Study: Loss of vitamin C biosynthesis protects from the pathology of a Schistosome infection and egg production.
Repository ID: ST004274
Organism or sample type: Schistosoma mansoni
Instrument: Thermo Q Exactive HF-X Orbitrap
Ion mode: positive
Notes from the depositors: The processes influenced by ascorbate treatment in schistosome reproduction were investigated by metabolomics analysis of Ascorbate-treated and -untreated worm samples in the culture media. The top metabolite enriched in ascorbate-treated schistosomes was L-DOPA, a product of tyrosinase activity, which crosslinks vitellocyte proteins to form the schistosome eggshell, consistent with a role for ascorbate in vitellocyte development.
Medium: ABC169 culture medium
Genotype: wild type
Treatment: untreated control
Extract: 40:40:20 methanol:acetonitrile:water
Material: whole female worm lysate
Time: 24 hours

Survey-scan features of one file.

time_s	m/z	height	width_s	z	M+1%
663	87.044	7.2e4	39	-	-
664	779.334	9.6e4	7	-	-
664	116.047	8.6e4	22	-	-
664	391.283	6.1e4	12	-	-
665	133.100	9.8e4	10	-	-
665	116.047	9.7e4	24	-	-
665	133.069	8.4e4	16	-	-
665	777.813	7.6e4	9	-	-
665	155.081	7.5e4	10	-	-
665	118.065	7.2e4	9	-	-
665	109.101	5.6e4	8	-	-
665	314.146	4.0e4	8	-	-
667	225.042	8.6e4	55	-	-
668	127.039	8.6e4	14	-	-
668	156.083	7.0e4	15	-	-
668	157.097	4.3e4	5	-	-
669	746.096	1.4e5	14	-	-
669	779.426	1.0e5	9	-	-
669	985.159	8.7e4	13	-	-
669	148.096	8.0e4	12	-	-
669	818.077	7.4e4	12	-	-
669	202.107	6.8e4	10	-	-
669	94.929	5.4e4	8	-	-
670	403.179	6.3e4	16	-	-
670	297.081	5.7e4	10	-	-
671	298.186	1.6e5	17	-	-
671	70.066	1.5e5	16	-	-
671	406.948	9.5e4	18	-	-
671	225.015	8.9e4	12	-	-
671	382.043	6.5e4	12	-	-
671	985.025	5.5e4	12	-	-
671	183.061	4.7e4	10	-	-
671	154.044	4.6e4	9	-	-
672	857.571	1.6e5	8	-	-
672	779.515	1.1e5	18	-	-
672	156.041	9.5e4	13	-	-
672	279.092	7.8e4	28	-	-
672	331.044	7.6e4	17	-	-
672	150.112	6.4e4	22	-	-
672	212.038	6.0e4	10	-	-
672	159.076	5.9e4	9	-	-
672	167.081	5.9e4	8	-	-
674	362.984	1.2e5	23	-	-
674	714.644	1.0e5	12	-	-
674	118.110	8.7e4	7	-	-
674	364.243	7.5e4	23	-	-
674	156.065	5.6e4	10	-	-
675	341.002	2.0e5	17	-	-
675	88.021	1.2e5	54	-	-
675	400.940	1.1e5	14	-	-
675	369.248	8.4e4	18	-	-
675	431.084	8.0e4	15	-	-
675	330.072	6.9e4	7	-	-
676	322.992	4.3e5	13	-	-
676	422.921	6.8e4	9	-	-
676	280.982	5.2e4	8	-	-
677	384.966	1.8e5	14	-	-
677	190.107	8.8e4	14	-	-
677	374.902	7.3e4	27	-	-
677	138.055	5.7e4	18	-	-
677	780.061	5.0e4	7	-	-
677	81.070	4.9e4	20	-	-
678	156.113	1.1e5	17	-	-
678	195.122	1.0e5	41	-	-
678	477.181	1.0e5	14	-	-
678	129.102	8.9e4	25	-	-
678	198.123	6.9e4	8	-	-
679	94.929	7.7e4	9	-	-
679	121.064	5.3e4	8	-	-
680	195.087	2.4e5	33	-	-
680	869.145	1.3e5	10	-	-
680	143.081	7.9e4	35	-	-
680	275.977	7.4e4	28	-	-
680	127.050	7.1e4	22	-	-
680	314.146	4.5e4	8	-	-
682	157.097	6.8e4	10	-	-
683	229.154	7.8e4	25	-	-
683	452.879	6.8e4	7	-	-
683	142.948	6.1e4	21	-	-
683	251.166	6.0e4	10	-	-
684	124.087	3.4e5	44	-	-
684	212.101	1.6e5	23	-	-
684	212.100	1.2e5	32	-	-
684	107.060	6.8e4	23	-	-
685	189.134	1.8e5	20	-	-
685	714.805	1.7e5	20	-	-
685	590.424	8.2e4	12	-	-
685	353.002	8.2e4	8	-	-
685	212.164	7.4e4	17	-	-
686	487.211	1.4e6	18	1	16
686	509.193	1.5e5	16	-	-
686	156.073	1.3e5	28	-	-
686	212.089	1.1e5	20	-	-
686	228.232	7.9e4	30	-	-
686	82.052	6.9e4	25	-	-
686	236.148	6.2e4	14	-	-
687	313.175	9.3e4	28	-	-
687	150.058	7.2e4	6	-	-
687	122.084	5.7e4	8	-	-
689	161.128	3.0e5	16	-	-
689	779.607	1.3e5	23	-	-
689	405.198	8.5e4	74	-	-
691	193.133	7.9e4	39	-	-
691	148.096	6.5e4	9	-	-
692	212.089	1.5e5	12	-	-
692	199.038	1.1e5	12	-	-
692	315.079	1.1e5	13	-	-
692	198.123	8.3e4	16	-	-
692	112.075	7.0e4	21	-	-
692	122.056	5.2e4	6	-	-
693	561.953	1.6e5	9	-	-
693	567.947	1.2e5	9	-	-
693	360.218	1.2e5	35	-	-
693	113.107	1.0e5	55	-	-
693	583.922	7.8e4	9	-	-
693	206.077	7.8e4	8	-	-
694	586.991	5.2e5	13	1	28
694	545.966	4.5e5	13	1	27
694	567.961	1.5e5	14	-	-
694	140.001	1.2e5	29	-	-
694	585.957	1.0e5	9	-	-
694	212.090	9.5e4	8	-	-
694	130.159	7.8e4	30	-	-
694	279.092	6.7e4	7	-	-
694	151.096	6.1e4	8	-	-
694	225.042	5.7e4	6	-	-
694	365.206	4.8e4	8	-	-
695	545.979	5.9e5	9	-	-
695	563.976	3.8e5	12	1	19
695	325.159	1.7e5	18	-	-
695	869.085	1.5e5	6	-	-
695	779.788	1.5e5	13	-	-
695	458.221	1.0e5	21	-	-
695	820.803	9.7e4	6	-	-
695	222.054	9.4e4	24	-	-
695	155.081	8.8e4	40	-	-
695	154.044	6.7e4	27	-	-
697	152.056	1.3e5	9	-	-
697	643.941	7.2e4	7	-	-
697	202.107	5.9e4	14	-	-
698	281.967	9.4e4	46	-	-
698	166.051	6.6e4	10	-	-
699	333.168	8.3e4	21	-	-
699	239.105	7.7e4	18	-	-
700	194.084	9.6e4	12	-	-
700	838.458	7.6e4	6	-	-
700	111.044	7.6e4	16	-	-
700	107.060	7.2e4	14	-	-
700	313.174	6.1e4	18	-	-
700	152.070	5.9e4	18	-	-
701	118.122	7.4e5	124	-	-
701	182.081	7.1e4	9	-	-
701	159.076	5.7e4	13	-	-
701	129.102	5.1e4	9	-	-
701	300.470	4.7e4	10	-	-
702	136.086	8.6e4	66	-	-
702	155.154	7.9e4	23	-	-
702	225.402	7.5e4	8	-	-
703	91.058	5.1e4	7	-	-
705	75.100	9.5e4	16	-	-
705	156.072	9.3e4	16	-	-
705	72.044	6.4e4	23	-	-
706	118.089	5.1e5	6	-	-
706	118.062	5.0e5	5	-	-
706	275.977	9.8e4	27	-	-
706	351.936	7.9e4	25	-	-
706	80.948	5.0e4	13	-	-
707	299.977	7.9e4	18	-	-
707	94.929	6.4e4	15	-	-
707	202.180	6.3e4	22	-	-
707	169.097	5.0e4	7	-	-
707	382.043	4.1e4	16	-	-
708	493.176	1.2e5	15	-	-
708	118.083	1.2e5	12	-	-
708	212.088	1.0e5	38	-	-
708	779.609	6.7e4	10	-	-
708	404.174	4.3e4	7	-	-
709	405.008	1.6e5	10	-	-
709	95.085	7.4e4	9	-	-
709	280.982	5.1e4	7	-	-
712	90.055	1.9e6	30	-	-
712	144.927	2.8e5	29	-	-
712	78.956	1.8e5	37	-	-
712	452.879	1.1e5	21	-	-
712	117.102	8.9e4	21	-	-
712	87.044	6.8e4	15	-	-
713	375.936	1.5e5	28	-	-
713	298.943	1.3e5	20	-	-
713	160.901	1.3e5	21	-	-
713	104.992	9.5e4	57	-	-
713	299.061	5.6e4	10	-	-
714	172.116	1.0e5	23	-	-
714	198.123	7.2e4	10	-	-
714	820.689	6.7e4	8	-	-
714	202.107	5.7e4	6	-	-
715	178.122	9.7e4	15	-	-
716	149.070	7.2e4	10	-	-
716	150.112	7.0e4	12	-	-
716	359.027	6.6e4	12	-	-
716	465.144	6.0e4	7	-	-
716	122.106	5.1e4	10	-	-
717	128.953	3.0e5	32	-	-
717	369.121	1.2e5	104	-	-
717	374.902	1.1e5	27	-	-
717	390.876	8.7e4	27	-	-
719	156.080	1.6e5	20	-	-
719	207.017	9.8e4	39	-	-
719	698.252	8.3e4	28	-	-
719	150.058	6.8e4	10	-	-
719	81.070	6.4e4	15	-	-
719	391.283	6.3e4	16	-	-
720	221.016	8.5e4	17	-	-
720	143.039	7.2e4	6	-	-
722	481.014	8.3e4	6	-	-
722	252.143	8.2e4	29	-	-
723	383.217	1.3e5	14	-	-
723	240.011	1.3e5	20	-	-
723	620.274	1.2e5	15	-	-
724	247.165	1.2e6	34	1	14
724	250.050	7.4e5	28	-	-
724	147.109	3.8e5	6	-	-
724	225.401	1.8e5	12	-	-
724	194.084	1.7e5	25	-	-
724	212.152	1.7e5	18	-	-
724	97.076	1.5e5	10	-	-
724	214.098	1.3e5	24	-	-
724	749.741	1.2e5	18	-	-
724	270.147	1.1e5	7	-	-
725	147.145	5.7e5	14	-	-
727	130.088	4.8e5	5	-	-
727	359.163	1.9e5	13	-	-
727	132.065	1.3e5	34	-	-
728	147.079	5.4e5	9	-	-
728	147.101	2.5e5	8	-	-
728	130.058	2.2e5	10	-	-
728	147.126	1.7e5	11	-	-
728	147.106	1.7e5	18	-	-
728	413.163	1.6e5	15	-	-
728	430.088	1.5e5	25	-	-
729	358.199	1.1e6	16	1	19
729	191.076	8.1e5	21	-	-
729	148.109	2.9e5	14	-	-
729	185.068	1.7e5	8	-	-
729	82.065	1.5e5	8	-	-
729	423.181	1.3e5	16	-	-
729	213.094	1.0e5	23	-	-
730	129.102	9.7e5	16	-	-
730	234.076	8.3e5	36	1	12
730	102.091	2.9e5	22	-	-
730	327.079	2.5e5	23	-	-
730	113.107	1.3e5	9	-	-
730	231.092	9.4e4	13	-	-
731	207.050	2.5e5	21	-	-
731	363.046	2.3e5	21	-	-
731	136.021	2.0e5	41	-	-
731	111.091	1.5e5	18	-	-
731	375.137	8.4e4	8	-	-
732	385.028	2.3e5	23	-	-
732	221.084	1.9e5	16	-	-
732	157.073	1.4e5	25	-	-
732	147.122	1.4e5	17	-	-
732	502.997	1.4e5	15	-	-
732	225.042	1.1e5	28	-	-
732	435.145	9.5e4	8	-	-
733	147.116	7.0e5	6	-	-
733	104.107	6.0e5	5	-	-
733	239.105	5.9e5	6	-	-
733	169.094	4.6e5	13	-	-
733	147.118	3.0e5	16	-	-
733	112.075	2.3e5	18	-	-
733	147.119	1.9e5	11	-	-
735	899.482	1.5e5	9	-	-
735	130.083	1.1e5	14	-	-
736	136.086	1.2e5	15	-	-
738	246.181	3.2e5	10	-	-
738	93.044	1.2e5	10	-	-
738	156.040	1.2e5	30	-	-
739	72.081	1.3e5	23	-	-
739	212.102	9.4e4	8	-	-
739	193.001	9.2e4	7	-	-
739	481.015	8.8e4	16	-	-
739	279.093	8.8e4	14	-	-
740	128.070	7.2e5	142	-	-
740	124.087	3.6e5	7	-	-
740	177.102	3.3e5	40	-	-
740	266.160	1.5e5	16	-	-
740	100.112	1.5e5	17	-	-
740	89.079	1.1e5	74	-	-
740	117.102	8.3e4	15	-	-
740	155.081	7.2e4	13	-	-
740	270.147	6.9e4	14	-	-
741	160.075	2.1e6	54	-	-
741	127.086	1.4e5	16	-	-
741	299.977	1.2e5	10	-	-
741	148.060	1.0e5	15	-	-
741	213.123	9.3e4	13	-	-
744	468.853	1.1e5	5	-	-
745	208.169	1.9e5	39	-	-
745	749.823	1.6e5	11	-	-
745	160.901	1.6e5	13	-	-
745	225.405	1.4e5	16	-	-
745	143.039	1.1e5	14	-	-
746	114.073	1.1e5	9	-	-
747	446.119	3.4e5	132	-	-
747	464.142	2.8e5	34	1	24
748	429.087	5.3e5	31	-	-
748	97.076	1.8e5	17	-	-
748	403.179	7.9e4	7	-	-
749	175.114	1.3e6	8	-	-
749	118.110	2.1e5	10	-	-
751	899.689	1.8e5	10	-	-
751	124.058	1.8e5	21	-	-
751	126.102	1.7e5	46	-	-
751	157.108	1.6e5	11	-	-
751	383.216	1.5e5	25	-	-
751	230.139	1.4e5	11	-	-
751	213.159	1.4e5	39	-	-
752	158.092	1.5e6	18	-	-
752	255.097	2.5e5	28	-	-
752	698.253	2.1e5	11	-	-
752	187.126	1.8e5	56	-	-
752	98.060	1.5e5	23	-	-
752	114.102	1.3e5	23	-	-
752	253.096	1.2e5	18	-	-
752	370.294	1.2e5	29	-	-
753	176.116	1.5e6	19	-	-
753	225.403	2.4e5	15	-	-
753	173.222	1.3e5	9	-	-
753	177.047	1.2e5	9	-	-
753	131.129	1.1e5	13	-	-
754	171.149	1.4e6	399	1	16
754	355.085	2.4e5	16	-	-
754	174.510	2.4e5	9	-	-
754	170.128	2.3e5	8	-	-
754	175.731	1.9e5	9	-	-
754	212.101	1.5e5	9	-	-
754	414.320	1.3e5	33	-	-
754	172.116	1.3e5	32	-	-
754	248.168	9.4e4	9	-	-
754	270.148	8.4e4	9	-	-
754	77.826	7.4e4	13	-	-
754	136.075	6.9e4	32	-	-
755	386.205	2.4e6	14	1	12
755	130.097	2.0e6	21	-	-
755	197.100	1.2e6	18	-	-
755	175.161	1.0e6	11	1	7
755	175.104	5.2e5	5	-	-
755	175.134	4.5e5	5	-	-
755	175.110	3.2e5	9	-	-
755	175.101	2.4e5	17	-	-
755	161.079	2.0e5	24	-	-
755	502.372	1.7e5	31	-	-
755	110.060	1.5e5	39	-	-
755	252.143	1.2e5	19	-	-
756	175.075	1.2e6	6	-	-
756	175.132	4.3e5	15	-	-
756	104.107	3.8e5	11	-	-
756	96.044	2.4e5	43	-	-
756	369.121	1.4e5	45	-	-
756	279.092	1.0e5	21	-	-
756	300.470	1.0e5	48	-	-
756	509.021	1.0e5	13	-	-
756	590.423	9.5e4	18	-	-
758	175.123	2.0e6	11	-	-
758	175.122	1.4e6	21	-	-
758	175.128	4.5e5	21	-	-
758	219.082	3.6e5	21	-	-
758	84.081	1.4e5	15	-	-
758	95.085	1.3e5	14	-	-
758	365.206	1.2e5	13	-	-
758	272.017	8.1e4	8	-	-
759	175.112	3.7e5	22	-	-
759	213.074	2.5e5	17	-	-
759	115.086	2.1e5	38	-	-
759	199.180	1.5e5	16	-	-
760	175.077	1.1e6	14	-	-
760	175.126	3.4e5	14	-	-
760	159.112	1.3e5	39	-	-
760	391.051	1.2e5	5	-	-
760	114.073	1.1e5	21	-	-
760	159.095	9.5e4	8	-	-
760	202.180	7.5e4	10	-	-
761	402.178	3.2e5	44	-	-
761	235.056	2.0e5	16	-	-
761	295.102	2.0e5	15	-	-
761	248.058	1.1e5	20	-	-
761	448.116	9.7e4	10	-	-
761	151.096	7.5e4	15	-	-
762	175.163	8.8e5	7	-	-
762	175.125	5.4e5	16	-	-
762	230.139	1.3e5	25	-	-
763	175.077	7.3e5	6	-	-
763	175.099	2.8e5	23	-	-
763	169.133	2.5e5	21	-	-
763	175.103	2.3e5	14	-	-
763	175.140	1.5e5	11	-	-
763	224.127	1.1e5	20	-	-
763	185.050	1.1e5	25	-	-
763	155.081	8.2e4	17	-	-
764	160.901	1.7e5	15	-	-
